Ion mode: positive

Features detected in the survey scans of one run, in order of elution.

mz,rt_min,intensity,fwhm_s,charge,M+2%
101.507,13.49,1.2e1,21,-,-
473.267,13.50,1.6e1,4,-,-
140.952,13.50,1.3e1,5,-,-
138.975,13.50,1.5e1,5,-,-
114.014,13.50,1.0e1,6,-,-
154.964,13.51,1.6e1,3,-,-
156.991,13.52,1.4e1,3,-,-
137.965,13.52,1.3e1,9,-,-
443.338,13.54,2.2e1,3,-,-
158.959,13.54,2.2e1,5,-,-
256.909,13.54,9.3e0,4,-,-
269.101,13.54,8.1e0,5,-,-
142.989,13.55,2.5e1,6,-,-
790.572,13.55,1.4e1,3,-,-
182.964,13.56,4.2e1,4,-,-
443.330,13.56,2.0e1,4,-,-
128.956,13.56,1.3e1,9,-,-
114.019,13.56,1.1e1,6,-,-
565.193,13.56,9.1e0,3,-,-
466.258,13.57,5.4e1,4,-,-
182.190,13.57,1.0e1,2,-,-
290.611,13.58,3.9e1,5,-,-
102.088,13.58,1.1e1,4,-,-
687.103,13.58,9.1e0,2,-,-
124.960,13.59,9.1e0,5,-,-
140.997,13.60,3.3e1,5,-,-
539.688,13.60,9.1e0,4,-,-
290.607,13.61,4.8e1,10,-,-
536.186,13.61,3.4e1,9,-,-
685.115,13.61,1.6e1,5,-,-
578.188,13.61,3.3e1,5,1,-
509.285,13.61,1.7e1,6,-,-
449.270,13.61,8.4e0,4,-,-
300.973,13.62,2.6e1,7,-,-
269.095,13.62,1.4e1,5,-,-
965.529,13.63,5.1e1,5,1,-
313.907,13.63,1.3e1,7,-,-
619.088,13.63,1.1e1,6,-,-
100.961,13.63,1.1e1,6,-,-
113.015,13.64,4.6e1,97,-,-
538.182,13.64,2.6e1,6,-,-
582.212,13.64,1.6e1,4,-,-
117.963,13.64,1.4e1,6,-,-
511.722,13.65,2.4e1,3,-,-
538.192,13.65,2.1e1,12,-,-
1021.446,13.65,2.0e1,5,-,-
101.069,13.65,1.8e1,6,-,-
687.120,13.65,9.1e0,4,-,-
130.964,13.65,9.1e0,4,-,-
140.993,13.66,4.6e1,24,-,-
304.971,13.66,3.0e1,6,-,-
289.612,13.66,1.3e1,5,-,-
144.983,13.66,1.8e1,8,-,-
271.597,13.66,1.5e1,7,-,-
125.968,13.66,1.3e1,11,-,-
966.528,13.67,3.0e1,4,-,-
484.270,13.67,2.8e1,3,-,-
422.368,13.67,1.4e1,3,-,-
153.964,13.67,1.0e1,4,-,-
186.977,13.68,3.2e1,5,-,-
300.979,13.68,3.0e1,4,-,-
114.015,13.68,1.5e1,3,-,-
399.310,13.68,1.3e1,4,-,-
284.918,13.69,2.1e1,10,-,-
685.121,13.69,1.5e1,5,-,-
543.194,13.69,1.1e1,5,-,-
145.957,13.70,2.5e1,9,-,-
158.960,13.70,2.3e1,9,-,-
156.992,13.70,1.5e1,8,-,-
101.507,13.70,1.1e1,7,-,-
630.583,13.70,8.1e0,3,-,-
245.882,13.71,2.4e1,4,-,-
580.202,13.71,1.8e1,3,-,-
835.595,13.71,9.1e0,7,-,-
111.113,13.71,8.5e0,3,-,-
223.989,13.72,3.4e1,16,-,-
256.914,13.73,1.7e1,16,-,-
270.596,13.73,1.7e1,3,-,-
102.090,13.73,9.1e0,6,-,-
100.011,13.74,2.6e1,9,-,-
834.603,13.74,1.6e1,6,-,-
146.981,13.74,1.2e1,7,-,-
117.958,13.75,1.3e1,4,-,-
505.254,13.77,3.0e1,3,-,-
399.298,13.77,1.7e1,4,-,-
114.017,13.77,1.3e1,5,-,-
178.992,13.77,9.1e0,3,-,-
336.318,13.77,1.7e1,4,-,-
154.997,13.77,1.2e1,5,-,-
195.989,13.78,1.5e1,5,-,-
313.911,13.78,1.2e1,4,-,-
161.976,13.78,9.1e0,3,-,-
241.888,13.79,3.8e1,4,-,-
790.583,13.80,1.8e1,4,1,-
512.424,13.80,1.7e1,4,-,-
424.373,13.80,1.2e1,4,-,-
111.978,13.80,1.1e1,5,-,-
153.954,13.80,1.0e1,6,-,-
243.884,13.81,4.6e1,15,-,-
113.966,13.81,3.4e1,15,-,-
